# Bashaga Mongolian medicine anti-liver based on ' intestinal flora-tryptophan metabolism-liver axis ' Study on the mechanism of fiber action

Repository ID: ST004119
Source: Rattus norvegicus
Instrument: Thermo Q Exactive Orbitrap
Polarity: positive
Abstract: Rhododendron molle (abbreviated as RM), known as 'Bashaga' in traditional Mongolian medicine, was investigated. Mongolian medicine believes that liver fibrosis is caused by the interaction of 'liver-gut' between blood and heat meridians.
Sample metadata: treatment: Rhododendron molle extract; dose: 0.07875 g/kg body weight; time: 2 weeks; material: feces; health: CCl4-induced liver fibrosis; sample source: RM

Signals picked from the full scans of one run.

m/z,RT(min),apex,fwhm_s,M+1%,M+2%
401.268,4.31,9.7e5,11,-,-
287.200,4.31,9.0e5,26,-,-
414.321,4.31,6.4e5,11,-,-
269.190,4.31,4.0e5,54,-,-
459.273,4.31,2.9e5,49,-,-
367.227,4.31,2.7e5,41,-,-
348.225,4.31,2.2e5,15,-,-
329.211,4.31,2.1e5,15,-,-
122.097,4.35,1.8e6,15,-,-
247.180,4.35,9.8e5,9,-,-
246.243,4.35,9.0e5,11,-,-
417.263,4.35,7.3e5,24,-,-
399.253,4.35,4.2e5,24,-,-
457.256,4.35,4.1e5,13,-,-
446.298,4.35,2.2e5,21,-,-
345.157,4.39,8.5e5,9,-,-
233.118,4.39,3.8e5,9,-,-
395.327,4.39,2.5e5,9,-,-
137.096,4.39,2.4e5,30,-,-
153.011,4.39,2.2e5,26,-,-
367.332,4.42,2.2e6,9,-,-
287.269,4.42,1.7e6,9,-,-
333.263,4.42,1.1e6,9,-,-
244.638,4.42,9.3e5,11,-,-
245.154,4.42,9.2e5,9,-,-
472.349,4.42,8.6e5,13,-,-
214.253,4.42,8.1e5,11,-,-
149.096,4.42,7.5e5,13,-,-
463.214,4.42,7.5e5,9,-,-
361.238,4.42,6.2e5,17,-,-
433.332,4.42,6.2e5,60,-,-
429.369,4.42,5.6e5,9,-,-
461.289,4.42,4.9e5,26,-,-
130.065,4.42,4.8e5,9,-,-
301.162,4.42,4.7e5,9,-,-
504.241,4.42,4.7e5,19,-,-
561.340,4.42,4.2e5,58,-,-
111.522,4.42,3.1e5,52,-,-
121.958,4.42,2.4e5,26,-,-
307.226,4.42,2.2e5,11,-,-
423.326,4.46,2.3e6,9,30,-
355.246,4.46,1.8e6,11,-,-
315.253,4.46,7.7e5,11,-,-
611.343,4.46,7.7e5,11,-,-
384.395,4.46,6.3e5,11,-,-
104.507,4.46,4.4e5,73,-,-
359.222,4.46,4.1e5,47,-,-
417.225,4.46,3.4e5,54,-,-
379.247,4.46,3.3e5,30,-,-
488.345,4.46,3.2e5,9,-,-
470.335,4.46,2.8e5,11,-,-
112.979,4.46,2.4e5,26,-,-
124.040,4.46,2.1e5,32,-,-
489.321,4.49,2.1e6,28,30,-
347.306,4.49,1.3e6,11,21,-
150.092,4.49,1.0e6,9,-,-
371.244,4.49,2.9e5,13,-,-
343.227,4.49,2.0e5,24,-,-
171.035,4.53,3.1e5,86,-,-
331.227,4.56,1.3e6,13,-,-
353.231,4.56,1.1e6,13,-,-
447.272,4.56,8.7e5,15,-,-
547.361,4.56,7.6e5,69,33,-
446.325,4.56,5.4e5,11,-,-
385.274,4.56,4.5e5,15,-,-
439.284,4.56,4.3e5,60,-,-
501.284,4.56,3.0e5,17,-,-
323.222,4.56,2.7e5,17,-,-
255.159,4.56,2.2e5,28,-,-
389.195,4.56,2.0e5,21,-,-
343.263,4.60,2.6e6,11,-,-
817.581,4.60,2.0e6,9,-,-
159.117,4.60,1.9e6,13,-,-
437.302,4.60,1.7e6,11,24,-
313.216,4.60,1.7e6,13,-,-
491.335,4.60,1.7e6,11,37,-
431.277,4.60,1.6e6,9,-,-
377.196,4.60,1.5e6,9,-,-
277.676,4.60,1.4e6,11,40,-
253.097,4.60,1.3e6,9,-,-
351.253,4.60,1.2e6,9,-,-
345.279,4.60,1.2e6,6,-,-
267.195,4.60,1.1e6,9,-,-
294.651,4.60,1.1e6,9,58,-
173.133,4.60,1.0e6,13,-,-
319.242,4.60,1.0e6,13,-,-
123.044,4.60,9.9e5,9,-,-
464.218,4.60,9.5e5,15,-,-
294.152,4.60,9.3e5,9,-,-
445.256,4.60,8.8e5,11,-,-
274.156,4.60,8.0e5,11,-,-
550.246,4.60,7.9e5,9,-,-
325.200,4.60,7.7e5,13,-,-
147.044,4.60,7.5e5,9,-,-
195.138,4.60,6.3e5,28,-,-
131.086,4.60,5.9e5,13,-,-
334.246,4.60,5.8e5,17,-,-
265.151,4.60,5.6e5,13,-,-
395.241,4.60,5.5e5,52,-,-
273.185,4.60,5.4e5,24,-,-
